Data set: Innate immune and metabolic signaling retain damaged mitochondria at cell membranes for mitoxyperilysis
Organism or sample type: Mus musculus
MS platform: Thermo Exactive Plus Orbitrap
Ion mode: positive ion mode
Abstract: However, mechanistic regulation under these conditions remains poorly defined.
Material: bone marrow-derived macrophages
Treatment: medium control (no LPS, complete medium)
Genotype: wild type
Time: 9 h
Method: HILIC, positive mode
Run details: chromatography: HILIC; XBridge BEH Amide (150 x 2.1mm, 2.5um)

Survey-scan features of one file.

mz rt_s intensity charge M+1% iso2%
667.487 1004 2.4e5 2 101 -
84.123 1004 2.4e5 - - -
544.483 1004 2.4e5 - - -
399.999 1006 3.2e6 - - -
235.993 1006 3.1e6 - - -
646.008 1006 2.7e6 1 16 -
810.013 1006 1.4e6 - - -
826.515 1006 7.3e5 - - -
636.974 1006 6.6e5 - - -
785.513 1006 6.4e5 - - -
169.986 1006 5.7e5 - - -
764.021 1006 5.6e5 - - -
744.512 1006 5.5e5 - - -
185.181 1006 5.0e5 - - -
105.021 1006 4.5e5 - - -
333.991 1006 4.4e5 - - -
346.969 1006 4.3e5 - - -
580.000 1006 3.7e5 - - -
182.964 1006 3.5e5 - - -
264.966 1008 3.4e5 - - -
510.976 1008 3.0e5 - - -
804.021 1008 2.4e5 - - -
511.131 1011 1.6e6 - - -
193.131 1011 1.4e6 1 12 -
625.984 1011 4.7e5 2 44 -
543.982 1011 4.6e5 - - -
104.964 1011 4.2e5 - - -
237.146 1011 2.3e5 - - -
286.089 1013 1.1e6 - - -
244.079 1013 8.0e5 - - -
354.076 1013 7.8e5 - - -
335.094 1013 7.3e5 - - -
682.019 1013 5.5e5 - - -
436.079 1013 5.5e5 - - -
518.083 1013 4.7e5 - - -
296.993 1013 4.6e5 - - -
292.959 1013 3.4e5 - - -
596.475 1013 2.6e5 - - -
600.086 1013 2.5e5 - - -
581.985 1013 2.4e5 - - -
857.529 1015 1.8e6 - - -
734.527 1015 1.3e6 - - -
817.031 1015 9.7e5 - - -
858.031 1015 9.1e5 - - -
776.028 1015 7.7e5 - - -
491.057 1015 7.1e5 - - -
105.020 1015 4.1e5 - - -
216.022 1017 2.8e6 - - -
327.051 1017 2.5e6 - - -
816.529 1017 2.5e6 - - -
775.527 1017 1.9e6 - - -
898.531 1017 1.5e6 - - -
693.524 1017 1.2e6 - - -
573.060 1017 1.1e6 - - -
652.524 1017 7.4e5 - - -
899.033 1017 7.1e5 - - -
737.065 1017 6.1e5 - - -
694.025 1017 4.9e5 - - -
533.079 1020 2.6e6 1 14 -
287.070 1020 2.3e6 - - -
697.083 1020 1.6e6 - - -
451.075 1020 1.6e6 - - -
779.086 1020 1.5e6 - - -
440.121 1020 1.2e6 - - -
686.128 1020 1.1e6 - - -
604.127 1020 9.1e5 - - -
811.052 1020 7.8e5 - - -
861.088 1020 7.1e5 - - -
90.055 1020 4.9e5 - - -
271.972 1020 2.2e5 - - -
522.125 1022 5.8e5 - - -
516.767 1022 5.2e5 - - -
195.099 1022 4.8e5 - - -
893.055 1022 4.8e5 - - -
780.105 1022 3.8e5 - - -
170.032 1022 3.6e5 - - -
112.037 1022 3.1e5 - - -
143.007 1022 2.6e5 - - -
661.510 1022 2.4e5 - - -
755.536 1024 3.1e6 2 61 -
564.145 1024 2.9e6 - - -
873.063 1024 2.6e6 - - -
714.536 1024 2.4e6 2 45 -
838.040 1024 2.2e6 - - -
791.060 1024 2.0e6 1 16 -
673.534 1024 1.8e6 2 49 -
137.045 1024 1.7e6 - - -
177.038 1024 1.7e6 - - -
709.058 1024 1.4e6 2 56 -
155.056 1024 1.4e6 - - -
438.179 1024 1.4e6 - - -
810.153 1024 1.2e6 - - -
873.564 1024 1.2e6 - - -
632.533 1024 8.6e5 - - -
832.564 1024 8.1e5 - - -
750.560 1024 8.0e5 - - -
341.043 1024 7.5e5 - - -
294.180 1024 6.9e5 - - -
177.074 1024 5.5e5 - - -
572.039 1024 5.0e5 - - -
259.041 1024 4.5e5 - - -
490.037 1024 3.9e5 - - -
408.033 1024 2.8e5 - - -
702.509 1024 2.7e5 - - -
754.501 1024 2.6e5 - - -
155.974 1024 2.4e5 - - -
293.244 1024 2.3e5 - - -
337.145 1026 2.7e6 1 8 -
879.043 1026 1.6e6 1 19 -
82.026 1026 2.6e5 - - -
84.123 1026 2.5e5 - - -
189.134 1029 1.1e6 - - -
419.148 1029 8.8e5 - - -
263.073 1029 3.5e5 - - -
257.172 1029 2.5e5 - - -
430.103 1031 1.9e6 - - -
348.100 1031 1.1e6 - - -
452.085 1031 6.7e5 - - -
311.008 1031 6.2e5 - - -
147.003 1031 5.8e5 - - -
200.068 1031 5.7e5 - - -
512.106 1031 5.1e5 - - -
718.977 1031 5.0e5 - - -
366.196 1031 4.6e5 - - -
288.079 1031 4.2e5 - - -
129.052 1031 3.4e5 - - -
211.116 1031 2.5e5 - - -
185.087 1031 2.4e5 - - -
638.512 1033 8.6e5 - - -
303.053 1033 5.4e5 - - -
185.049 1033 4.1e5 - - -
269.043 1033 3.8e5 - - -
268.950 1033 3.8e5 - - -
585.484 1033 2.9e5 - - -
255.986 1033 2.8e5 - - -
84.123 1033 2.6e5 - - -
148.034 1033 2.6e5 - - -
185.141 1033 2.4e5 - - -
105.003 1033 2.3e5 - - -
104.981 1033 2.3e5 - - -
748.002 1033 2.3e5 - - -
301.140 1033 2.2e5 - - -
162.025 1035 8.2e5 - - -
326.030 1035 7.7e5 - - -
269.115 1035 6.8e5 - - -
625.983 1035 6.3e5 - - -
667.529 1035 5.5e5 - - -
549.063 1035 4.2e5 - - -
185.182 1035 4.2e5 - - -
221.051 1035 3.8e5 - - -
637.476 1035 3.3e5 - - -
307.099 1035 3.1e5 - - -
639.013 1035 3.1e5 - - -
269.046 1035 3.1e5 - - -
140.043 1035 2.7e5 - - -
583.998 1035 2.6e5 - - -
268.953 1035 2.5e5 - - -
417.979 1035 2.5e5 - - -
433.243 1035 2.2e5 - - -
820.052 1037 2.8e6 1 21 7
831.534 1037 1.5e6 1 19 -
749.530 1037 1.1e6 2 50 -
790.532 1037 8.8e5 1 31 69
528.987 1037 6.6e5 - - -
200.974 1037 6.6e5 - - -
708.529 1037 6.3e5 - - -
633.080 1037 6.1e5 - - -
364.980 1037 5.9e5 - - -
610.988 1037 4.9e5 - - -
446.983 1037 4.8e5 - - -
253.974 1037 3.0e5 - - -
305.069 1037 2.8e5 - - -
309.203 1037 2.8e5 - - -
856.995 1037 2.2e5 - - -
246.032 1040 3.2e6 1 8 -
387.072 1040 1.2e6 - - -
282.977 1040 7.0e5 - - -
832.036 1040 6.9e5 - - -
166.084 1040 5.5e5 - - -
469.075 1040 4.8e5 - - -
185.048 1040 4.7e5 - - -
551.079 1040 3.9e5 - - -
774.993 1040 3.8e5 - - -
795.009 1040 3.3e5 - - -
251.032 1040 3.1e5 - - -
186.928 1040 2.9e5 - - -
715.083 1040 2.8e5 - - -
304.101 1040 2.7e5 - - -
872.994 1040 2.6e5 - - -
199.094 1040 2.3e5 - - -
414.015 1042 2.8e6 - - -
578.021 1042 2.8e6 1 14 -
660.024 1042 2.6e6 - - -
824.029 1042 1.8e6 - - -
742.026 1042 1.7e6 - - -
762.510 1042 1.4e6 - - -
669.518 1042 1.4e6 - - -
337.035 1042 1.3e6 - - -
628.516 1042 1.2e6 2 43 -
680.507 1042 1.1e6 - - -
803.514 1042 1.1e6 - - -
721.510 1042 1.0e6 2 44 -
885.519 1042 8.9e5 - - -
751.519 1042 8.8e5 - - -
474.037 1042 8.6e5 - - -
710.519 1042 6.9e5 2 52 -
844.514 1042 6.8e5 - - -
595.974 1042 5.8e5 - - -
104.964 1042 4.7e5 - - -
670.020 1042 4.6e5 - - -
804.015 1042 4.6e5 - - -
583.044 1042 4.6e5 - - -
886.019 1042 3.9e5 - - -
322.187 1042 3.1e5 - - -
752.021 1042 3.1e5 - - -
872.043 1044 2.0e6 2 66 -
173.030 1044 1.9e6 - - -
245.063 1044 1.8e6 - - -
357.061 1044 1.7e6 - - -
488.134 1044 8.6e5 - - -
857.530 1044 8.0e5 - - -
168.099 1044 7.8e5 - - -
603.070 1044 7.7e5 - - -
186.912 1044 7.4e5 - - -
491.057 1044 6.9e5 - - -
521.068 1044 6.8e5 - - -
639.506 1044 6.4e5 - - -
734.527 1044 6.2e5 2 59 -
370.051 1044 5.8e5 - - -
501.042 1044 4.8e5 - - -
573.060 1044 4.7e5 - - -
693.524 1044 4.6e5 - - -
422.105 1044 4.6e5 - - -
685.072 1044 4.4e5 - - -
833.523 1044 4.1e5 - - -
592.119 1044 3.7e5 - - -
275.059 1044 3.6e5 - - -
767.075 1044 3.2e5 - - -
759.978 1044 2.8e5 - - -
349.047 1044 2.7e5 - - -
587.516 1044 2.6e5 - - -
288.069 1044 2.5e5 - - -
831.994 1044 2.4e5 - - -
573.969 1044 2.3e5 - - -
374.962 1044 2.3e5 - - -
305.083 1044 2.2e5 - - -
250.102 1044 2.2e5 - - -
790.041 1047 2.9e6 1 18 -
313.035 1047 1.5e6 - - -
327.051 1047 1.1e6 - - -
816.529 1047 1.1e6 1 32 -
775.527 1047 7.1e5 - - -
898.532 1047 6.8e5 - - -
559.044 1047 6.2e5 - - -
90.055 1047 4.9e5 - - -
477.042 1047 4.9e5 - - -
817.030 1047 4.5e5 2 79 -
439.064 1047 4.4e5 - - -
652.524 1047 3.6e5 - - -
805.049 1047 3.6e5 - - -
655.062 1047 2.8e5 - - -
395.038 1047 2.7e5 - - -
319.260 1047 2.5e5 - - -
887.052 1047 2.5e5 - - -
320.969 1047 2.4e5 - - -
120.065 1047 2.4e5 - - -
146.117 1047 2.3e5 - - -
202.006 1049 2.0e6 - - -
809.521 1049 1.8e6 2 49 -
768.519 1049 1.4e6 - - -
891.524 1049 1.4e6 1 18 -
727.518 1049 1.1e6 - - -
343.046 1049 9.5e5 - - -
268.880 1049 6.4e5 - - -
641.047 1049 5.5e5 - - -
892.026 1049 5.1e5 - - -
365.105 1049 4.7e5 - - -
507.052 1049 3.7e5 - - -
193.083 1049 3.1e5 - - -
238.966 1049 2.9e5 - - -
425.049 1049 2.9e5 - - -
753.058 1049 2.8e5 - - -
499.983 1049 2.7e5 - - -
671.057 1049 2.6e5 - - -
220.105 1049 2.4e5 - - -
835.062 1049 2.2e5 - - -
839.036 1049 2.2e5 - - -
850.522 1051 1.4e6 1 26 -
91.622 1051 9.5e5 - - -
299.019 1051 8.6e5 - - -
851.023 1051 6.7e5 2 55 -
769.021 1051 6.1e5 - - -
728.020 1051 4.7e5 - - -
283.014 1051 4.1e5 - - -
158.044 1051 3.0e5 - - -
312.040 1053 1.4e6 - - -
148.034 1053 1.1e6 - - -
686.517 1053 7.7e5 - - -
558.049 1053 6.6e5 - - -
476.046 1053 5.9e5 - - -
645.516 1053 5.3e5 - - -
640.051 1053 4.0e5 - - -
230.037 1053 3.4e5 - - -
263.073 1053 2.9e5 - - -
268.953 1053 2.9e5 - - -
299.008 1053 2.8e5 - - -
800.980 1053 2.6e5 - - -
529.023 1053 2.6e5 - - -
543.982 1056 5.7e5 - - -
448.978 1056 2.8e5 - - -
876.515 1058 5.4e5 - - -
284.972 1058 4.9e5 - - -
750.997 1058 3.4e5 - - -
712.510 1058 3.2e5 - - -
464.161 1058 2.6e5 - - -
718.976 1058 2.4e5 - - -
724.029 1060 3.3e6 - - -
806.032 1060 2.4e6 1 29 -
784.049 1060 2.4e6 1 21 -
478.021 1060 1.6e6 - - -
565.053 1060 1.5e6 - - -
888.034 1060 1.5e6 - - -
742.522 1060 1.5e6 - - -
701.520 1060 1.4e6 2 44 -
660.519 1060 1.3e6 - - -
308.090 1060 1.3e6 - - -
472.991 1060 1.3e6 - - -
783.522 1060 1.2e6 - - -
619.517 1060 1.1e6 - - -
824.524 1060 1.1e6 2 51 -
866.051 1060 9.8e5 - - -
494.974 1060 9.3e5 - - -
658.979 1060 7.5e5 - - -
865.524 1060 6.8e5 - - -
740.981 1060 6.5e5 - - -
627.993 1060 6.4e5 - - -
822.984 1060 6.1e5 - - -
743.024 1060 5.5e5 - - -
794.513 1060 5.4e5 - - -
835.516 1060 5.0e5 - - -
661.021 1060 5.0e5 - - -
784.024 1060 4.9e5 - - -
709.996 1060 3.7e5 - - -
874.000 1060 2.5e5 - - -
774.519 1062 2.4e6 - - -
733.518 1062 2.3e6 - - -
390.988 1062 2.2e6 - - -
815.521 1062 2.2e6 1 25 -
369.006 1062 2.2e6 1 13 -
856.522 1062 1.8e6 2 58 -
692.517 1062 1.5e6 - - -
897.524 1062 1.4e6 - - -
651.516 1062 1.1e6 - - -
148.060 1062 1.1e6 - - -
775.021 1062 1.1e6 - - -
576.976 1062 8.7e5 - - -
174.014 1062 8.0e5 - - -
554.994 1062 6.1e5 - - -
898.025 1062 6.1e5 - - -
347.024 1062 5.5e5 - - -
610.514 1062 5.4e5 - - -
210.017 1062 4.2e5 - - -
636.996 1062 4.0e5 - - -
586.992 1062 2.6e5 - - -
216.985 1062 2.3e5 - - -
198.974 1064 3.2e6 - - -
296.065 1064 2.9e6 - - -
384.076 1064 1.9e6 - - -
772.107 1064 1.2e6 - - -
466.080 1064 9.3e5 - - -
382.056 1064 6.4e5 - - -
360.074 1064 5.3e5 - - -
791.997 1064 3.3e5 - - -
690.105 1067 2.7e6 - - -
763.036 1067 1.7e6 - - -
845.039 1067 1.6e6 2 61 -
804.038 1067 1.5e6 - - -
722.035 1067 1.3e6 - - -
886.041 1067 1.0e6 - - -
541.034 1067 8.7e5 - - -
804.540 1067 7.1e5 - - -
640.033 1067 6.8e5 - - -
763.538 1067 6.3e5 - - -
623.035 1067 6.0e5 - - -
548.083 1067 5.9e5 - - -
280.977 1067 5.5e5 - - -
281.088 1067 4.7e5 - - -
152.032 1069 2.5e6 - - -
295.025 1069 2.3e6 - - -
441.094 1069 2.1e6 - - -
445.122 1069 1.6e6 - - -
687.101 1069 1.6e6 - - -
423.140 1069 1.6e6 - - -
605.100 1069 1.5e6 - - -
523.097 1069 1.4e6 - - -
359.091 1069 1.3e6 - - -
393.017 1069 1.1e6 - - -
609.128 1069 8.7e5 - - -
195.996 1069 8.6e5 - - -
459.031 1069 8.4e5 - - -
